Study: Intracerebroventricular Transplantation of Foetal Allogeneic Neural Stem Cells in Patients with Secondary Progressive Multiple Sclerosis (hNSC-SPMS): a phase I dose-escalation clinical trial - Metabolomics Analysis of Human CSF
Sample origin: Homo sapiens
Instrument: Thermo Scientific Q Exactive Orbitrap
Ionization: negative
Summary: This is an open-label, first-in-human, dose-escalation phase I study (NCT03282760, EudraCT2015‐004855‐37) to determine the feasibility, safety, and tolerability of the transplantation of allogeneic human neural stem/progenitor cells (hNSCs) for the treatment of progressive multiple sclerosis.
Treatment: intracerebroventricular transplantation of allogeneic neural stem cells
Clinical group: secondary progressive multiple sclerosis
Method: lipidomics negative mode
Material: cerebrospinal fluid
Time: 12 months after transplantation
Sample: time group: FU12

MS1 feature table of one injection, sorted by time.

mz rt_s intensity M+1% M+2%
626.1495 189 3.8e4 54 -
870.1674 189 2.9e4 - -
663.1233 189 2.2e4 - -
655.1604 189 2.2e4 - -
449.0982 189 1.9e4 - -
817.2131 189 1.8e4 - -
242.0607 189 1.7e4 - -
662.1267 189 1.6e4 - -
669.1751 189 3.7e4 57 -
463.0604 189 3.3e4 - -
915.6001 189 2.6e4 61 -
524.1127 189 1.6e4 - -
728.1089 189 1.2e4 - -
656.0677 189 2.5e4 - -
872.1648 189 1.6e4 - -
581.0690 190 2.5e4 - -
255.1350 190 2.3e4 - -
955.1231 190 1.9e4 - -
802.1235 190 1.8e4 - -
227.0288 190 1.6e4 - -
279.1718 190 1.6e4 - -
797.1268 190 1.1e5 81 88
824.1472 190 7.5e4 78 68
761.1503 190 3.7e4 75 61
646.1317 190 1.9e4 - -
150.0550 190 1.3e4 - -
467.2866 190 1.2e4 - -
425.3638 191 3.5e4 - -
259.1220 191 1.7e4 - -
375.2938 191 1.5e4 - -
887.1116 191 1.2e4 - -
381.3740 192 1.8e4 - -
235.1451 192 1.4e4 - -
789.1458 193 6.4e4 - -
223.3756 193 5.3e4 - -
791.1441 193 4.7e4 48 -
954.1235 193 1.9e4 - -
790.1446 193 5.8e4 - -
521.1011 193 5.7e4 - -
875.1458 193 2.4e4 55 -
222.6842 193 2.0e4 - -
669.1428 193 1.7e4 - -
205.0978 193 1.4e4 - -
173.1176 193 1.2e4 - -
859.0918 193 5.9e4 - -
858.0947 193 4.9e4 - -
325.3112 193 2.6e4 - -
202.0981 193 1.2e4 - -
207.1134 194 3.6e4 - -
827.1749 194 3.4e4 - -
439.3793 194 2.7e4 - -
208.1086 194 2.0e4 - -
714.0546 194 2.0e4 - -
199.1084 194 1.3e4 - -
135.0552 194 1.2e4 - -
171.0767 194 9.9e3 - -
894.2061 194 9.1e4 73 60
654.0880 194 6.9e4 58 32
867.1882 194 6.5e4 81 101
877.2162 194 5.3e4 89 69
783.1134 194 3.5e4 50 -
713.0532 194 2.7e4 - -
811.1358 194 1.6e4 - -
759.5665 194 1.5e4 - -
898.2011 194 1.2e4 - -
956.1552 195 5.0e4 83 70
929.1328 195 2.7e4 88 -
267.1717 195 1.7e4 - -
253.1558 195 1.4e4 - -
265.1560 195 1.3e4 - -
931.1330 195 3.0e4 59 -
166.0977 195 1.5e4 - -
223.1198 195 1.2e4 - -
154.0500 195 1.2e4 - -
205.1089 195 1.0e4 - -
196.1086 195 9.8e3 - -
194.0929 196 1.5e4 - -
125.0708 196 1.5e4 - -
715.0525 196 1.4e4 - -
200.1732 196 1.4e4 - -
223.1085 196 1.4e4 - -
231.0904 196 1.2e4 - -
393.9633 196 9.5e3 - -
381.0099 196 1.2e4 - -
828.1753 197 2.4e4 - -
810.1327 197 2.1e4 - -
479.3739 197 2.0e4 - -
535.4042 197 1.7e4 - -
177.1026 197 1.5e4 - -
189.1027 197 1.3e4 - -
231.1431 197 1.3e4 - -
205.1593 197 1.2e4 - -
198.1243 197 1.2e4 - -
251.1401 197 1.2e4 - -
781.1151 197 9.8e4 60 -
780.1176 197 8.1e4 - -
376.9878 197 1.9e4 - -
243.9531 197 1.7e4 - -
613.1315 197 1.7e4 - -
285.0267 197 1.5e4 - -
245.1509 197 1.0e4 - -
224.0320 198 8.6e4 - -
154.0976 198 1.6e4 - -
792.1432 198 1.5e4 - -
284.0306 198 1.4e4 - -
400.9987 198 1.2e4 - -
331.0196 198 1.1e4 - -
339.3270 198 6.7e4 25 -
453.3953 198 1.4e4 - -
270.2159 198 1.1e4 - -
729.1790 198 1.0e5 71 54
943.2042 198 2.7e4 66 -
941.2068 198 2.1e4 - -
318.9943 198 2.1e4 - -
767.2059 198 2.0e4 - -
365.0321 198 1.8e4 - -
535.4102 198 1.2e4 - -
284.1702 198 1.2e4 - -
218.9989 198 1.0e4 - -
969.2265 199 3.0e4 88 55
968.2261 199 2.8e4 - -
942.2072 199 2.0e4 - -
377.9854 199 1.9e4 - -
222.6844 199 1.4e4 - -
211.9187 199 1.3e4 - -
378.9846 199 1.3e4 - -
359.0152 199 1.1e5 - -
299.0066 199 4.3e4 - -
269.0133 199 3.3e4 - -
196.0975 199 1.5e4 - -
615.1614 199 1.3e4 - -
951.2352 199 1.3e4 - -
676.1270 199 1.0e4 - -
237.9922 200 2.8e4 - -
761.5842 200 2.7e4 64 -
653.1437 200 2.5e4 59 -
237.0288 200 2.3e4 - -
563.1302 200 2.1e4 - -
271.9409 200 1.8e4 - -
768.2059 200 1.4e4 - -
594.6294 200 1.4e4 - -
206.0931 200 1.3e4 - -
255.1717 200 1.2e4 - -
182.0928 200 1.1e4 - -
222.6791 200 3.3e4 - -
236.9772 200 1.7e4 - -
524.1124 200 1.5e4 - -
460.0788 200 1.5e4 - -
200.1287 200 1.3e4 - -
196.1086 200 1.3e4 - -
425.0406 200 1.2e4 - -
240.1606 200 1.2e4 - -
132.0443 200 1.1e4 - -
159.0141 201 2.5e4 - -
177.9675 201 1.7e4 - -
864.5774 201 1.2e4 - -
315.0064 201 1.2e4 - -
148.0506 201 1.1e4 - -
173.0812 201 9.7e3 - -
184.1337 201 9.2e3 - -
201.0614 201 4.6e4 - -
223.3753 201 4.5e4 - -
563.4689 201 2.5e4 - -
194.9813 201 2.5e4 - -
337.2366 201 2.3e4 - -
191.9834 201 2.2e4 - -
379.0040 201 2.0e4 - -
441.0179 201 2.0e4 - -
393.9632 201 1.4e4 - -
239.4451 201 1.3e4 - -
203.9904 201 1.1e4 - -
210.9310 201 1.0e4 - -
247.0136 201 9.1e3 - -
344.9993 201 4.7e4 - -
353.3430 201 3.7e4 - -
361.0121 201 1.8e4 - -
222.6844 201 1.8e4 - -
646.1319 201 1.4e4 - -
647.1303 201 1.0e4 - -
343.0375 202 1.0e5 35 -
283.0289 202 7.3e4 - -
833.1907 202 6.3e4 70 68
869.1669 202 4.8e4 72 106
533.3525 202 3.8e4 47 -
816.5770 202 3.5e4 53 -
840.5769 202 3.5e4 52 -
816.1803 202 3.1e4 69 -
815.1804 202 2.9e4 - -
360.0173 202 2.5e4 - -
284.9908 202 2.0e4 - -
227.1400 202 1.5e4 - -
330.0235 202 1.3e4 - -
304.9790 202 1.3e4 - -
218.0427 202 1.2e4 - -
341.2083 202 1.1e4 - -
143.0815 202 1.1e4 - -
126.0548 202 8.6e3 - -
896.1915 202 4.2e4 82 79
188.0098 202 2.1e4 - -
1042.2441 202 1.5e4 - -
152.0819 202 1.3e4 - -
501.0881 202 1.2e4 - -
431.0333 202 1.1e4 - -
351.0166 202 1.1e4 - -
189.0068 203 2.8e4 - -
842.5903 203 1.8e4 - -
649.5534 203 1.6e4 - -
448.0835 203 8.5e3 - -
535.4040 203 2.2e4 - -
135.0552 203 9.9e3 - -
167.0193 204 1.1e4 - -
329.0219 204 4.0e4 - -
172.9934 204 2.3e4 - -
244.1555 204 1.4e4 - -
392.9657 204 1.2e4 - -
267.1355 204 1.0e4 - -
156.9801 204 9.4e3 - -
238.1560 204 8.9e3 - -
965.1962 204 8.9e3 - -
222.9768 205 3.9e4 - -
345.0343 205 3.2e4 - -
238.9898 205 3.2e4 - -
188.9712 205 2.1e4 - -
361.9899 205 1.4e4 - -
240.1607 205 9.4e3 - -
281.1874 205 8.8e3 - -
147.0554 205 8.7e3 - -
367.3585 205 6.3e4 25 -
212.9476 205 1.4e4 - -
218.9990 205 1.4e4 - -
208.0975 205 1.0e4 - -
205.9974 205 1.0e4 - -
252.1354 205 9.8e3 - -
140.0819 205 8.8e3 - -
438.8206 205 7.5e3 - -
229.9296 205 1.1e4 - -
245.1509 205 1.1e4 - -
200.1734 205 9.8e3 - -
284.1702 206 1.3e4 - -
663.5693 206 1.2e4 - -
195.0771 206 1.1e4 - -
173.0813 206 7.6e3 - -
818.5931 206 6.9e4 53 16
394.9818 206 1.6e4 - -
347.9740 206 9.3e3 - -
169.0862 206 8.8e3 - -
519.3912 207 4.7e4 38 -
381.3742 207 2.7e4 31 -
535.4077 207 2.2e4 - -
190.8586 207 1.4e4 - -
171.0142 207 1.1e4 - -
804.5774 207 1.0e4 - -
346.0122 207 1.0e4 - -
251.1403 207 1.0e4 - -
821.5670 207 9.5e3 - -
204.0261 207 2.2e4 - -
868.6080 207 1.3e4 - -
320.9908 207 6.9e3 - -
474.3881 207 7.2e4 - -
209.0929 207 1.3e4 - -
844.6078 207 1.1e4 - -
400.9987 207 1.1e4 - -
229.1443 207 1.0e4 - -
197.1178 207 7.8e3 - -
582.1049 208 1.0e4 - -
233.1295 208 9.4e3 - -
509.3621 208 5.4e4 - -
330.9838 208 1.5e4 - -
360.9771 208 1.5e4 - -
254.9486 208 1.4e4 - -
475.3833 208 1.3e4 - -
146.0812 208 1.1e4 - -
182.1180 208 1.0e4 - -
275.0454 208 1.0e4 - -
174.9917 209 2.4e4 - -
320.9550 209 1.1e4 - -
177.9811 209 8.5e3 - -
187.1082 209 1.2e4 - -
189.9838 210 1.8e4 - -
594.3758 210 1.8e4 - -
185.0925 210 1.5e4 - -
127.0865 210 1.2e4 - -
247.0138 210 1.1e4 - -
184.0096 210 1.0e4 - -
190.9855 210 1.0e4 - -
180.0772 210 9.8e3 - -
327.1929 210 9.5e3 - -
214.1084 210 8.4e3 - -
174.0013 210 2.3e4 - -
655.5530 210 1.5e4 - -
364.9886 210 1.1e4 - -
168.0771 210 8.6e3 - -
346.0015 211 9.6e3 - -
326.1881 211 9.0e3 - -
395.3897 211 1.9e4 - -
270.2159 211 1.1e4 - -
192.8559 211 8.6e3 - -
208.9499 212 2.0e4 - -
245.8950 212 1.5e4 - -
425.2767 212 8.5e3 - -
593.3736 212 3.0e4 - -
311.0997 212 9.4e3 - -
551.0330 212 9.1e3 - -
167.8336 212 8.8e3 - -
279.0396 212 7.9e3 - -
548.4251 213 1.2e4 - -
175.0969 213 3.2e4 - -
187.0970 213 2.8e4 - -
198.0767 213 2.0e4 - -
173.0812 213 1.9e4 - -
261.1457 213 1.8e4 - -
242.1398 213 1.8e4 - -
214.1083 213 1.8e4 - -
215.0927 213 1.7e4 - -
212.0927 213 1.6e4 - -
272.1507 213 1.6e4 - -
226.1083 213 1.5e4 - -
213.1241 213 1.3e4 - -
131.0702 213 1.3e4 - -
251.1403 213 1.2e4 - -
227.1287 213 1.1e4 - -
341.2083 213 1.1e4 - -
159.1017 213 1.0e4 - -
300.0442 213 1.0e4 - -
204.1237 213 1.0e4 - -
169.0862 213 9.1e3 - -
142.0499 213 7.6e3 - -
223.3757 214 1.6e4 - -
184.1337 214 8.8e3 - -
177.0663 214 7.7e3 - -
223.1201 214 1.1e4 - -
250.1451 214 1.0e4 - -
238.1449 214 9.5e3 - -
157.0610 215 2.4e4 - -
683.5839 215 1.3e4 - -
233.1546 215 1.0e4 - -
160.0970 215 1.1e4 - -
243.1351 215 1.0e4 - -
224.0321 216 6.7e4 - -
408.2683 216 1.0e4 - -
392.9658 216 9.5e3 - -
171.0142 216 8.8e3 - -
241.1193 217 1.3e4 - -
281.1875 217 8.4e3 - -
147.0554 217 7.5e3 - -
618.4855 217 2.3e4 39 -
185.0300 218 9.1e3 - -
220.0138 218 9.0e3 - -
284.1703 218 8.8e3 - -
201.1128 218 7.7e3 - -
473.2187 218 9.9e3 - -
271.2284 218 1.1e4 - -
448.0648 218 8.4e3 - -
449.0984 218 7.9e3 - -
169.0862 219 9.7e3 - -
202.1444 219 9.3e3 - -
200.1733 219 9.1e3 - -
187.1334 219 8.8e3 - -
339.3271 219 8.1e3 - -
655.5529 220 2.4e4 51 -
594.3756 220 9.9e3 - -
240.1608 220 7.4e3 - -
190.9855 220 7.2e3 - -
617.4830 220 5.0e4 - -
223.3758 220 1.8e4 - -
605.4467 220 1.2e4 - -
129.0545 220 1.1e4 - -
183.1021 220 1.1e4 - -
142.0499 220 9.6e3 - -
215.1287 220 9.3e3 - -
154.9328 220 8.3e3 - -
140.0818 220 8.0e3 - -
177.9812 220 7.2e3 - -
222.6795 221 1.2e4 - -
779.5178 221 1.1e4 - -
403.0006 221 1.1e4 - -
501.0878 221 1.1e4 - -
270.2524 221 8.4e3 - -
164.9628 221 8.2e3 - -
205.9973 221 8.7e3 - -
391.3164 221 7.1e3 - -
646.1318 222 9.1e3 - -
145.0859 222 8.6e3 - -
199.0972 222 7.5e3 - -
782.5473 222 1.3e4 - -
755.5280 222 1.3e4 55 -
747.5463 222 1.2e4 - -
779.5724 222 1.0e4 - -
387.0979 222 7.2e3 - -
438.1771 222 7.1e3 - -
703.5434 222 1.4e4 - -
783.5489 222 1.2e4 - -
156.9801 222 9.6e3 - -
142.0863 222 8.4e3 - -
245.1508 222 8.2e3 - -
301.0241 222 8.0e3 - -
706.5722 223 1.2e4 - -
683.5839 223 2.0e4 60 -
175.0870 223 9.3e3 - -
449.0438 223 8.7e3 - -
